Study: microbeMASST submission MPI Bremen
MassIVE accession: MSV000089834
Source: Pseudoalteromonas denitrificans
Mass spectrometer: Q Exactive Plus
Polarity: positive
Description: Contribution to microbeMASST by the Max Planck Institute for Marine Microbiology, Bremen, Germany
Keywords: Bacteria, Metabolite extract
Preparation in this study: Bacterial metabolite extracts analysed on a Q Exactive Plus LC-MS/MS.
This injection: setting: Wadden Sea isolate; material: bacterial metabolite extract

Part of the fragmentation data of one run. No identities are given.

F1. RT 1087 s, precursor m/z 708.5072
(663.452 3) (607.388 26)
(551.326 77) (495.264 100)
(439.201 11)

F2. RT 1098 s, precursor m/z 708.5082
(663.450 2) (607.388 27)
(551.326 80) (495.264 100)
(439.201 12) (66.928 4)

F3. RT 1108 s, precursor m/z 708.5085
(663.452 3) (607.388 26)
(551.326 84) (495.264 100)
(439.201 11) (57.070 1)

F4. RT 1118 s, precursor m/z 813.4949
(813.496 27) (657.346 62)
(657.244 3) (656.336 36)
(639.329 2) (607.364 100)
(563.336 3) (519.310 2)
(478.213 2) (345.242 2)
(299.181 2) (299.049 2)
(289.216 3) (271.150 7)
(242.000 2) (197.888 2)
(184.073 9) (155.067 2)
(74.008 1)

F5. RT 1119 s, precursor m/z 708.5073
(663.448 3) (607.389 26)
(551.327 83) (495.264 100)
(439.202 11) (66.927 2)
(66.923 1) (57.070 1)

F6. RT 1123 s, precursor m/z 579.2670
(561.431 4) (393.897 4)
(385.269 4) (321.228 8)
(320.225 15) (276.775 4)
(195.002 100) (175.071 5)
(67.054 7) (56.047 4)

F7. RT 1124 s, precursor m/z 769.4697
(769.467 33) (613.321 63)
(612.313 31) (595.311 4)
(563.338 100) (542.336 2)
(519.312 9) (431.263 3)
(315.174 3) (271.149 3)
(115.939 2) (107.942 2)
(92.064 2) (67.906 3)
(67.903 2) (57.005 3)

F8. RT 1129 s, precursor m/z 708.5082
(663.448 2) (607.389 29)
(551.326 81) (495.264 100)
(439.201 11) (67.902 1)

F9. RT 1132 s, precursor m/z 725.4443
(725.444 43) (569.294 67)
(568.286 33) (519.311 100)
(491.279 3) (475.285 6)
(447.256 1) (403.225 2)
(387.233 4) (359.201 1)
(343.207 2) (315.177 1)
(299.183 4) (287.147 1)
(271.150 7) (255.156 1)
(227.125 2) (214.117 3)
(199.093 1) (183.098 1)
(155.067 2) (111.042 2)

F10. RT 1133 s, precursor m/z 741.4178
(741.419 38) (585.268 65)
(584.261 38) (535.286 100)
(491.260 5) (444.780 4)
(331.149 5) (315.160 4)
(254.202 4) (249.801 4)
(67.905 4) (67.902 5)
(58.898 3)

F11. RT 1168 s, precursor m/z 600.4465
(527.358 4) (332.223 17)
(277.182 13) (250.252 14)
(165.057 4) (146.893 2)
(93.000 3) (89.060 4)
(74.097 100) (71.086 2)
(57.070 3) (53.932 2)

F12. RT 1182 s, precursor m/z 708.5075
(663.447 3) (607.388 27)
(551.326 82) (495.264 100)
(439.201 10)

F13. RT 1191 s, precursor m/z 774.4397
(774.444 100) (627.310 1)
(186.078 6) (185.076 14)
(184.073 62) (179.920 1)
(112.087 2) (111.091 1)
(95.086 1) (86.097 3)
(78.014 1)

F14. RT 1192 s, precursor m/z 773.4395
(773.441 100) (185.076 13)
(184.072 99) (86.096 4)

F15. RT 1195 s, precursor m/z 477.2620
(477.263 100) (321.112 28)
(320.102 7) (309.114 7)
(271.129 27) (170.871 5)
(66.968 24) (66.965 6)
(59.945 6)

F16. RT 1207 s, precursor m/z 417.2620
(417.263 100) (261.112 65)
(261.088 1) (260.133 1)
(260.104 19) (211.129 19)
(183.098 1) (139.073 1)

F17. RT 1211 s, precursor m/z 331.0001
(176.988 11) (174.992 5)
(100.988 3) (98.984 100)

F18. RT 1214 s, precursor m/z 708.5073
(663.451 3) (607.389 27)
(551.326 89) (495.264 100)
(439.201 12) (277.214 2)
(233.188 1) (133.085 2)
(89.060 3) (57.070 2)

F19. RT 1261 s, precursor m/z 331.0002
(176.988 10) (174.992 5)
(100.988 3) (98.984 100)

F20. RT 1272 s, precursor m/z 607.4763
(571.456 2) (551.327 8)
(495.264 100) (466.358 7)
(439.202 55) (383.139 12)
(353.254 4) (352.250 4)
(335.242 11) (334.239 11)
(327.076 1) (124.006 5)
(109.101 4) (83.086 1)
(81.070 2) (57.070 3)

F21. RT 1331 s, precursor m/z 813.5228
(641.505 4) (363.251 3)
(353.304 5) (345.241 14)
(327.232 2) (289.215 26)
(191.143 5) (185.076 12)
(184.073 100) (165.127 5)
(151.097 8) (125.000 2)
(121.101 2) (109.101 2)
(99.081 1) (97.101 2)
(95.086 4) (86.097 4)
(83.086 2) (81.070 3)
(71.086 2) (69.070 3)

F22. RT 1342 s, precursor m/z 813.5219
(641.508 1) (353.303 4)
(345.240 13) (327.230 1)
(289.215 18) (261.220 1)
(247.169 1) (191.143 5)
(185.076 13) (184.073 100)
(165.127 6) (151.097 6)
(121.101 1) (109.101 1)
(99.080 2) (97.101 1)
(95.086 4) (86.096 5)
(83.086 2) (81.070 3)
(71.086 2) (69.070 3)

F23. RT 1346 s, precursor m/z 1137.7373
(663.449 2) (607.389 21)
(551.326 74) (495.264 100)
(439.201 15) (363.170 2)

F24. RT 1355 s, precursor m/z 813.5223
(641.511 1) (353.304 4)
(345.241 10) (327.230 3)
(289.215 19) (261.220 1)
(191.142 4) (185.076 12)
(184.073 100) (165.126 4)
(151.097 7) (135.116 1)
(125.000 1) (109.101 1)
(99.080 1) (97.101 1)
(95.086 3) (86.096 5)
(81.070 4) (71.086 3)
(69.070 3) (67.055 2)

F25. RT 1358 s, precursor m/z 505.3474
(505.354 100) (349.165 24)
(348.156 14) (311.257 5)
(299.182 22) (289.894 3)
(251.124 5) (195.098 16)
(89.013 2) (75.969 2)

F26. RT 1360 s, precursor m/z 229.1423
(229.141 76) (201.858 2)
(188.093 2) (173.117 32)
(155.106 16) (137.095 8)
(123.119 2) (119.085 10)
(111.080 4) (109.101 100)
(95.086 8) (91.054 3)
(83.086 3) (71.049 2)
(67.901 3) (67.055 43)
(59.050 2) (57.034 12)

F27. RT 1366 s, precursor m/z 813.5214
(641.512 2) (353.304 4)
(345.241 13) (327.232 2)
(289.215 17) (191.142 4)
(185.076 13) (184.073 100)
(165.127 4) (151.097 8)
(125.000 3) (123.117 1)
(121.101 2) (109.101 3)
(99.081 1) (97.102 1)
(95.086 3) (86.097 5)
(81.070 3) (71.086 1)
(69.070 3) (60.081 1)

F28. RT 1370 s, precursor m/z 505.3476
(505.353 100) (349.166 20)
(348.156 2) (311.257 11)
(299.181 25) (251.125 11)
(195.098 20) (109.101 2)
(96.006 2) (66.962 8)
(66.959 4) (50.974 2)

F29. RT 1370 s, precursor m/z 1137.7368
(607.389 19) (551.326 70)
(495.264 100) (439.203 11)
(363.172 1)

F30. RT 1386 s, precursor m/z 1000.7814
(939.548 1) (607.388 23)
(551.326 65) (495.264 100)
(439.202 13)

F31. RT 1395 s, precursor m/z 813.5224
(641.508 3) (353.302 4)
(345.240 12) (327.228 1)
(289.215 17) (261.220 1)
(191.142 3) (185.076 12)
(184.073 100) (165.126 4)
(151.097 10) (124.999 2)
(121.101 2) (109.101 2)
(99.080 2) (97.101 3)
(95.086 3) (86.096 6)
(83.085 2) (81.070 2)
(71.086 2) (69.070 3)

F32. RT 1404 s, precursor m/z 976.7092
(970.603 2) (769.813 1)
(663.440 2) (607.388 10)
(551.325 31) (511.365 1)
(496.269 2) (495.264 47)
(495.155 2) (439.200 8)
(314.267 6) (272.221 19)
(254.210 22) (244.122 1)
(183.174 2) (142.915 1)
(132.101 84) (107.055 1)
(90.055 100)

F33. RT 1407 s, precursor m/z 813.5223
(641.512 1) (353.303 3)
(345.241 12) (327.230 3)
(289.245 1) (289.215 18)
(191.142 3) (185.076 14)
(184.073 100) (165.127 3)
(151.097 9) (121.101 1)
(111.079 2) (99.080 1)
(97.101 2) (95.086 5)
(86.097 5) (83.086 2)
(81.070 3) (71.086 2)
(69.070 3) (67.055 2)

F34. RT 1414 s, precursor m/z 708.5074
(663.450 3) (607.388 27)
(551.326 79) (495.264 100)
(439.201 10) (57.070 1)

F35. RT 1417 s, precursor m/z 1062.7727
(627.406 13) (618.478 15)
(609.394 56) (591.383 39)
(590.486 36) (563.389 14)
(505.398 64) (496.310 23)
(478.300 16) (468.317 13)
(436.377 24) (427.288 12)
(408.382 38) (397.243 27)
(379.231 18) (314.205 32)
(310.212 16) (296.195 38)
(201.123 33) (183.112 14)
(173.128 24) (86.096 100)

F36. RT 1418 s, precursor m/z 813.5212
(641.507 3) (353.303 7)
(345.240 15) (327.230 5)
(289.215 25) (261.221 2)
(229.157 1) (191.143 4)
(185.076 15) (184.073 100)
(165.127 5) (161.132 2)
(151.097 11) (125.000 3)
(97.101 2) (95.086 4)
(86.096 7) (83.086 3)
(81.070 4) (71.086 3)
(69.070 3) (66.988 1)

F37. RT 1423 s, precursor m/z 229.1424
(229.141 71) (189.099 2)
(173.117 34) (155.106 18)
(137.096 4) (119.085 7)
(111.080 4) (109.101 100)
(95.086 4) (84.119 2)
(83.086 3) (69.071 2)
(67.899 3) (67.055 33)
(57.070 2) (57.034 9)

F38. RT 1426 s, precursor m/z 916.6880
(607.387 9) (551.326 29)
(495.264 44) (439.200 5)
(254.247 100)

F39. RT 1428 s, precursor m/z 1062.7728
(627.411 13) (618.483 19)
(609.393 68) (591.384 44)
(590.487 44) (581.397 15)
(572.478 13) (523.410 16)
(505.397 71) (496.311 22)
(478.300 27) (436.376 27)
(408.382 39) (397.243 26)
(379.232 17) (314.206 30)
(310.212 18) (296.195 39)
(201.122 36) (183.112 19)
(173.128 24) (86.097 100)

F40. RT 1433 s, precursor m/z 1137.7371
(607.389 21) (607.301 1)
(551.327 78) (495.264 100)
(439.203 14) (363.171 3)
(307.107 1)

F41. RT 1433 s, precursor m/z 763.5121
(101.107 1) (101.071 100)
(60.045 10) (59.061 38)

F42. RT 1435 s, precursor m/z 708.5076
(663.448 3) (607.388 26)
(551.326 77) (495.264 100)
(439.201 11) (57.070 1)

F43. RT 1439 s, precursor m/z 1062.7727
(627.405 12) (618.482 15)
(609.395 58) (591.383 43)
(590.486 39) (581.400 15)
(523.407 13) (505.398 66)
(496.311 19) (478.301 19)
(436.377 25) (409.280 13)
(408.382 36) (397.243 21)
(379.232 17) (314.206 28)
(310.211 17) (296.195 34)
(201.123 34) (183.112 15)
(173.128 24) (86.097 100)

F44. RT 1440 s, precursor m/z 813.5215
(641.509 3) (353.303 4)
(345.241 15) (327.231 3)
(289.215 21) (261.221 2)
(191.143 4) (185.076 13)
(184.073 100) (165.126 4)
(161.132 1) (151.097 10)
(121.101 1) (109.101 4)
(99.080 3) (97.101 3)
(95.086 4) (86.097 5)
(83.086 3) (81.070 4)
(71.086 3) (69.070 3)

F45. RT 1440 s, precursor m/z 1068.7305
(627.353 62) (609.339 44)
(606.479 11) (599.359 11)
(581.347 17) (578.488 48)
(511.407 12) (496.255 20)
(493.399 69) (486.271 10)
(445.246 11) (424.376 20)
(397.245 18) (396.382 29)
(314.207 20) (314.152 10)
(296.196 28) (249.125 18)
(201.123 32) (183.112 22)
(173.128 22) (86.097 100)

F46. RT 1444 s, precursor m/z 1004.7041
(836.529 2) (663.448 14)
(607.388 55) (551.326 100)
(495.264 65) (439.203 3)
(400.137 2) (307.225 54)
(299.813 2) (289.215 20)
(261.220 2) (232.208 2)
(218.787 2) (99.080 2)

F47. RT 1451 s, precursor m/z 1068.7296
(627.349 51) (609.340 42)
(606.481 12) (599.358 13)
(578.486 52) (528.281 13)
(511.408 14) (510.274 13)
(496.250 17) (493.398 74)
(424.376 19) (397.243 18)
(396.382 32) (385.225 13)
(314.206 19) (314.152 13)
(310.210 17) (296.196 21)
(201.122 28) (183.112 17)
(173.128 22) (86.097 100)

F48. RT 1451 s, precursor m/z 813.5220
(641.509 3) (353.304 6)
(345.240 13) (327.229 3)
(289.215 24) (261.220 2)
(191.142 5) (185.076 13)
(184.073 100) (165.127 5)
(151.097 10) (121.101 2)
(109.101 2) (99.080 3)
(97.101 2) (95.085 4)
(86.097 4) (83.086 3)
(81.070 4) (71.086 3)
(69.070 3) (67.055 2)

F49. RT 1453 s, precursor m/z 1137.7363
(663.450 2) (607.388 21)
(551.326 67) (495.264 100)
(439.202 13) (363.170 2)

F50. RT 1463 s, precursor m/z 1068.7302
(627.349 45) (609.338 32)
(606.482 20) (599.352 13)
(578.485 45) (560.469 13)
(511.406 14) (510.271 13)
(496.256 16) (493.398 76)
(475.386 16) (424.379 15)
(397.242 20) (396.383 38)
(379.232 13) (314.206 27)
(310.213 22) (296.195 19)
(249.125 15) (201.122 33)
(173.128 30) (86.097 100)

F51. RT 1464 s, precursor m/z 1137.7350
(663.446 2) (608.395 3)
(607.389 23) (552.327 7)
(551.326 75) (496.266 4)
(495.264 100) (439.202 13)
(363.172 1) (197.080 5)

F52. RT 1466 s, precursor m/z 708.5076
(663.449 3) (607.388 26)
(551.326 78) (495.264 100)
(439.202 10) (57.070 1)

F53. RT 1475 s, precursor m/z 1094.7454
(627.349 62) (609.340 47)
(604.500 46) (599.355 19)
(586.491 16) (519.415 75)
(510.271 18) (501.403 17)
(496.255 17) (450.393 23)
(445.246 20) (422.398 45)
(397.243 19) (379.232 18)
(314.206 25) (314.153 16)
(310.211 22) (296.197 30)
(201.123 39) (183.112 19)
(173.128 26) (86.097 100)

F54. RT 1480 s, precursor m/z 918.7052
(663.443 1) (607.388 18)
(551.326 69) (495.264 100)
(439.202 12)

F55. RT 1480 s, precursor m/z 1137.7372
(663.454 2) (607.388 21)
(551.326 72) (495.264 100)
(439.201 13) (363.170 1)

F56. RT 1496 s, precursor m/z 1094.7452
(632.502 18) (627.349 55)
(609.339 50) (604.502 54)
(599.354 18) (586.490 17)
(519.414 72) (510.273 19)
(496.253 23) (450.392 26)
(445.246 15) (422.397 44)
(397.243 22) (379.233 19)
(314.206 25) (314.152 17)
(310.212 20) (296.196 31)
(201.122 38) (183.112 20)
(173.128 23) (86.097 100)

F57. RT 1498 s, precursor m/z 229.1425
(229.141 53) (188.093 2)
(173.116 30) (164.967 1)
(155.106 16) (149.133 1)
(137.096 3) (119.085 7)
(111.080 6) (109.101 100)
(95.086 3) (91.054 2)
(85.065 1) (83.086 3)
(81.070 2) (71.050 2)
(67.055 37) (59.050 3)
(57.034 10)

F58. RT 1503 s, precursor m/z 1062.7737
(604.502 34) (595.380 69)
(577.367 34) (567.385 23)
(537.424 15) (519.414 67)
(496.310 17) (482.294 18)
(464.284 29) (454.300 19)
(450.393 19) (436.291 23)
(422.398 36) (383.227 17)
(365.218 18) (314.206 26)
(296.195 29) (282.181 20)
(201.122 23) (187.108 20)
(173.128 19) (86.097 100)

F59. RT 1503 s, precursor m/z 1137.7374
(663.446 2) (607.387 24)
(551.326 69) (495.264 100)
(439.201 14)

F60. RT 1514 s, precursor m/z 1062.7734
(613.388 13) (604.501 37)
(595.378 57) (577.368 34)
(567.385 16) (519.414 65)
(482.296 24) (464.285 25)
(454.301 16) (450.392 18)
(436.290 18) (422.398 36)
(383.227 14) (369.211 15)
(314.206 26) (296.195 35)
(282.180 18) (227.174 13)
(201.123 20) (187.107 17)
(183.112 13) (86.096 100)
